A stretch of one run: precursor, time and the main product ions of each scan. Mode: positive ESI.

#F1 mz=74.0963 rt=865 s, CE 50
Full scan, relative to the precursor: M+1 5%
strong (>30%): 74.0964
medium (5-30%): 46.0651

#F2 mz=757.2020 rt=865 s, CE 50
strong (>30%): 427.8269 749.4443

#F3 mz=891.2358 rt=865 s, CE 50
strong (>30%): 400.1642 497.2127 524.2448 553.3047 554.2910 637.3305 654.3566 655.3602 749.4370 767.4461 768.4447 772.4218 825.4606 866.5014

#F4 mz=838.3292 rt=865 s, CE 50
strong (>30%): 90.7471 110.0717 229.6116 812.9910

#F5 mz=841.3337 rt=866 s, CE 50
strong (>30%): 417.2165 467.1915 476.2646 497.2164 553.3096 621.3457 637.3353 654.3571 656.3746 749.4423 767.4360 768.4412 772.4230 772.9288

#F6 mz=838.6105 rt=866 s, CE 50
strong (>30%): 110.0714 120.0812 121.9366 129.1030 185.8902 225.1610 328.2050 348.3280
medium (5-30%): 147.0007

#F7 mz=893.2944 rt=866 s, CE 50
strong (>30%): 654.3685

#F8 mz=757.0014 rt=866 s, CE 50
strong (>30%): 654.3642

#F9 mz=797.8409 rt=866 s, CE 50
strong (>30%): 484.1551 553.3094 655.3483 767.4305

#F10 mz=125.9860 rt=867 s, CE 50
strong (>30%): 44.7667 58.7193 68.4237 80.6348 84.9599 108.0451

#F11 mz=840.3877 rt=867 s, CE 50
strong (>30%): 841.2232 935.9251 1105.8445 3366.6104

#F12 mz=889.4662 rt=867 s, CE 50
strong (>30%): 110.0712 120.0814
medium (5-30%): 208.8092 211.7708 402.4886 514.1923

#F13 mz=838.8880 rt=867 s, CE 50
strong (>30%): 110.0715 120.0811 129.1026 153.0647

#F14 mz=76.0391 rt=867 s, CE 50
strong (>30%): 43.5642 43.8521 50.2960 61.3489 61.4053 64.6784 76.0394

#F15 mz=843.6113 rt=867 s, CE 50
strong (>30%): 459.6012 509.5381 564.3597 670.0060 767.4545 789.4457

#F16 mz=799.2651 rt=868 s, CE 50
strong (>30%): 654.3593

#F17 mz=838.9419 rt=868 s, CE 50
strong (>30%): 110.0715 120.0812 129.1028 547.4319

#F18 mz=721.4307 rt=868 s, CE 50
strong (>30%): 403.9937 656.7848

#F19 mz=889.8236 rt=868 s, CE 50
strong (>30%): 546.2675

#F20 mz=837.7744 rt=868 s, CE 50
strong (>30%): 110.0714 120.0828 129.1023 229.8686 295.7698 389.3265

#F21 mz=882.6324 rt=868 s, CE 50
strong (>30%): 110.0714 129.1026
medium (5-30%): 112.7250 600.0646

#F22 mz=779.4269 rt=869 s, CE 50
strong (>30%): 470.9894 513.4608

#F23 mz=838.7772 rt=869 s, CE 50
strong (>30%): 110.0716 120.0805 129.1024 136.0762
medium (5-30%): 146.9742 177.9608

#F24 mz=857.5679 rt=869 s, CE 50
strong (>30%): 2076.5403 3326.9443

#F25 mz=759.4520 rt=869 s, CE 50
strong (>30%): 1433.8704 5963.3340

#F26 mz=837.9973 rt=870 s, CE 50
strong (>30%): 110.0711 123.9816 159.9373 346.4004 397.4684 553.1668

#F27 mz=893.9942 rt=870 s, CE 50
strong (>30%): 562.6429

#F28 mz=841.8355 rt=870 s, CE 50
strong (>30%): 538.2385 553.3066 554.3116 654.3592 655.3582 767.4448 768.4521 772.9285 813.4314 820.4883 829.4634
medium (5-30%): 524.2440 669.3521 780.4176

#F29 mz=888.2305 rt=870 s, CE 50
strong (>30%): 94.9833 110.0715 120.0809 129.1032 204.8645 734.6199

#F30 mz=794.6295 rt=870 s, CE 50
strong (>30%): 85.1405 110.0714 228.4234

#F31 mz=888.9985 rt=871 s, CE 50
strong (>30%): 110.0716 129.1025 479.4656
medium (5-30%): 352.1888 380.7654

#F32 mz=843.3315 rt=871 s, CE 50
strong (>30%): 570.6573 742.1903 767.4569

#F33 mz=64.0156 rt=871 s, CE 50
strong (>30%): 55.4271 56.8945

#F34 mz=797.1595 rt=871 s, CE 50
strong (>30%): 553.3044 654.3624 708.3719 767.4521 772.4138
medium (5-30%): 445.2080

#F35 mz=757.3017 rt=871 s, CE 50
strong (>30%): 654.3621 724.1865 748.8777

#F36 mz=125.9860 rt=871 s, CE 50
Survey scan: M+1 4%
strong (>30%): 81.0326 84.9596 88.9833 108.0447

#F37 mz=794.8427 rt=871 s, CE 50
strong (>30%): 90.5533 94.3288 102.1888 104.2760 110.0714 196.4403 647.5876

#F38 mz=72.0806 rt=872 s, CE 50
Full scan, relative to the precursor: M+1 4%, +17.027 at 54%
strong (>30%): 72.0807
weak (<5%): 55.0543

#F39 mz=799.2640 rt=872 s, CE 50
strong (>30%): 637.3463 767.4501 799.2681

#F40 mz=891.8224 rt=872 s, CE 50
strong (>30%): 553.3250 737.4004 777.1547 818.4332 858.9092

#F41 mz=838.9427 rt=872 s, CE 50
strong (>30%): 94.1042 110.0713 120.0812
medium (5-30%): 129.1027 250.7655 349.7979 560.1214 651.8370 715.4044

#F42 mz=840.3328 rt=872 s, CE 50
strong (>30%): 677.4427 811.1306

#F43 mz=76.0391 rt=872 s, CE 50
strong (>30%): 40.1140 50.9028 64.1542 76.0392

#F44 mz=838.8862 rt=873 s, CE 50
strong (>30%): 110.0718 120.0807
medium (5-30%): 94.8754 148.0114 177.1852 285.2452 345.1440 619.7218

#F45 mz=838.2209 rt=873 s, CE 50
strong (>30%): 94.4004 122.7045 133.7294 145.8577 207.2934 228.4165 228.4409 233.0439 678.3672

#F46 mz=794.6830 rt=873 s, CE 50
strong (>30%): 176.0155 268.1454 515.1127 636.7859

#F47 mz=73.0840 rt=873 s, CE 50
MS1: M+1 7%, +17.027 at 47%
strong (>30%): 73.0840
weak (<5%): 70.1484

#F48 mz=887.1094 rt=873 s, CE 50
strong (>30%): 110.0714 120.0808 129.1022 215.9131 437.6837 754.5184

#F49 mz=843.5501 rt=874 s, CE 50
strong (>30%): 728.6588

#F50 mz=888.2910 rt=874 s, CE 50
strong (>30%): 110.0713 663.5431
medium (5-30%): 229.2758 268.0663 436.0810

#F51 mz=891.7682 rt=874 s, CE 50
strong (>30%): 438.8892 491.2256 559.0060 661.3716 767.4485 885.6982

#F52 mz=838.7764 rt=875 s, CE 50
strong (>30%): 110.0714 129.1023
medium (5-30%): 101.5544 194.5231 557.0911

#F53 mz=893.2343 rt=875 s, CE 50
strong (>30%): 513.1331 553.3228 880.4574

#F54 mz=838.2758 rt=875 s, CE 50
strong (>30%): 115.9068 150.7508 182.4543 265.1320 276.0749

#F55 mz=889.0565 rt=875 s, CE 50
strong (>30%): 110.0715 120.0808 129.1028
medium (5-30%): 109.9777

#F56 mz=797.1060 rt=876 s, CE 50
strong (>30%): 553.3069 654.3615 655.3626 656.3561 726.3932 760.4178 767.4459 772.4234 772.9264
medium (5-30%): 496.6730 554.2914 621.6851 708.3478 759.6754

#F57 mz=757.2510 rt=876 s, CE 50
strong (>30%): 654.3592 757.2546

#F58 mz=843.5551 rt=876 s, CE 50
strong (>30%): 406.4419 654.3597 790.1343

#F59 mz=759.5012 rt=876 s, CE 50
strong (>30%): 634.5309 654.3508

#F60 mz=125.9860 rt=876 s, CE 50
strong (>30%): 84.9597 108.0445

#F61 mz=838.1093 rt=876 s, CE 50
strong (>30%): 110.0716 120.0813 149.0172 161.1614 191.0505 244.8907 557.2629

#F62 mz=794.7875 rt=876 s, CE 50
strong (>30%): 84.0803 110.0710 136.9302 479.3878 770.1625 792.0733

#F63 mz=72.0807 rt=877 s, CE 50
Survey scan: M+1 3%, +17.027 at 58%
strong (>30%): 72.0808
weak (<5%): 55.0543

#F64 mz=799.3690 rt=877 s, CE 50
strong (>30%): 654.3587 673.6556 762.6262 770.4560 782.1996

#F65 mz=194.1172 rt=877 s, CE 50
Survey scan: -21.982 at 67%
strong (>30%): 135.0440 194.1178
medium (5-30%): 58.0653 107.0490

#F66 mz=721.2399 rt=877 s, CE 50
strong (>30%): 1375.8130 3665.5503

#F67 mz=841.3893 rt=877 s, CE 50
strong (>30%): 445.2091 467.1884 538.2231 553.3129 593.3329 637.3468 654.3622 655.3628 749.4490 767.4393 768.4517 772.4312 820.4799
medium (5-30%): 554.3016

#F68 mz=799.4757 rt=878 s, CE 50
strong (>30%): 467.1882 693.3946 767.4320

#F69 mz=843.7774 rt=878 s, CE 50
strong (>30%): 840.5126

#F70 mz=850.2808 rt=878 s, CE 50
strong (>30%): 738.9255

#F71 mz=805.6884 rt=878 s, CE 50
strong (>30%): 2564.5662 3884.2595

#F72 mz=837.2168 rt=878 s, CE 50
strong (>30%): 94.2296 110.0714 129.1025 142.3746 228.4229 334.0143
medium (5-30%): 90.1717 163.5565

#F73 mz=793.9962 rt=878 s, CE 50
strong (>30%): 84.0813 110.0716 129.1029 495.3163

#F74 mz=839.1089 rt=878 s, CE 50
strong (>30%): 110.0714 120.0809
medium (5-30%): 94.3622 136.0762

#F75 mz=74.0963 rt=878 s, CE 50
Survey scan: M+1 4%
strong (>30%): 74.0964
medium (5-30%): 46.0651

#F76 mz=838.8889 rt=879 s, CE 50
strong (>30%): 110.0714 120.0810 138.3680 422.5439
medium (5-30%): 94.5554 197.3557

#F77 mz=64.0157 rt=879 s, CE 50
strong (>30%): 45.8111 46.5540 54.9532 61.6902

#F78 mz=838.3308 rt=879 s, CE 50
strong (>30%): 102.5356 102.9860 110.0712 147.8038 279.5841 350.5846 622.2368

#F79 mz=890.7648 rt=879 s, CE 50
strong (>30%): 553.3101 637.3306 654.3543 693.3875 767.4409 772.4290 813.4251 820.4872 866.5087
medium (5-30%): 546.2650 655.3604 749.4393 768.4444 769.4246

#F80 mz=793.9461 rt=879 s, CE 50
strong (>30%): 110.0714 115.9325 688.2358 699.6582 699.8132 706.3787

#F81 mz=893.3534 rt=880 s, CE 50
strong (>30%): 654.3587 767.4423 860.4293 880.5387

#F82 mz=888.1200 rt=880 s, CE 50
strong (>30%): 110.0713 129.1023
medium (5-30%): 170.6911 385.7133

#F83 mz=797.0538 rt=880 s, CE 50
strong (>30%): 466.2808 467.1904 553.3066 637.3379 654.3616 693.3904 767.4432 772.9263 795.4242
medium (5-30%): 400.1650 453.2200 593.3318 655.3575 768.4312

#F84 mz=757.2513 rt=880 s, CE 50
strong (>30%): 654.3627

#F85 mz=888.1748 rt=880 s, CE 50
strong (>30%): 95.0075 110.0716 120.0814 136.0763 679.1447 844.1853

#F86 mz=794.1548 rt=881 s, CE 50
strong (>30%): 110.0713 117.8906 129.1015 284.9691 517.7231

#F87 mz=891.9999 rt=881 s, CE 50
strong (>30%): 892.0616 1054.5940 5688.7197

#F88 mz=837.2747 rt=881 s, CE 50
strong (>30%): 89.6492 110.0713 219.3754 267.2963 433.0280

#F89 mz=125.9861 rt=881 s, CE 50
strong (>30%): 75.9659 80.0930 81.8972 84.9600 108.0443 112.0507

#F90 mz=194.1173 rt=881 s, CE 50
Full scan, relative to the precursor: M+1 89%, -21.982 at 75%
strong (>30%): 135.0439 194.1170
medium (5-30%): 53.0047 58.0652 107.0489

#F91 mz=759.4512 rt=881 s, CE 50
strong (>30%): 635.4210

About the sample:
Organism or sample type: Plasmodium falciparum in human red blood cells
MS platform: Thermo Orbitrap Exploris 240
Health: infected
Treatment: vehicle (DMSO)
Time: 8 h
Strain: PfD7-GFP
Material: red blood cells
Run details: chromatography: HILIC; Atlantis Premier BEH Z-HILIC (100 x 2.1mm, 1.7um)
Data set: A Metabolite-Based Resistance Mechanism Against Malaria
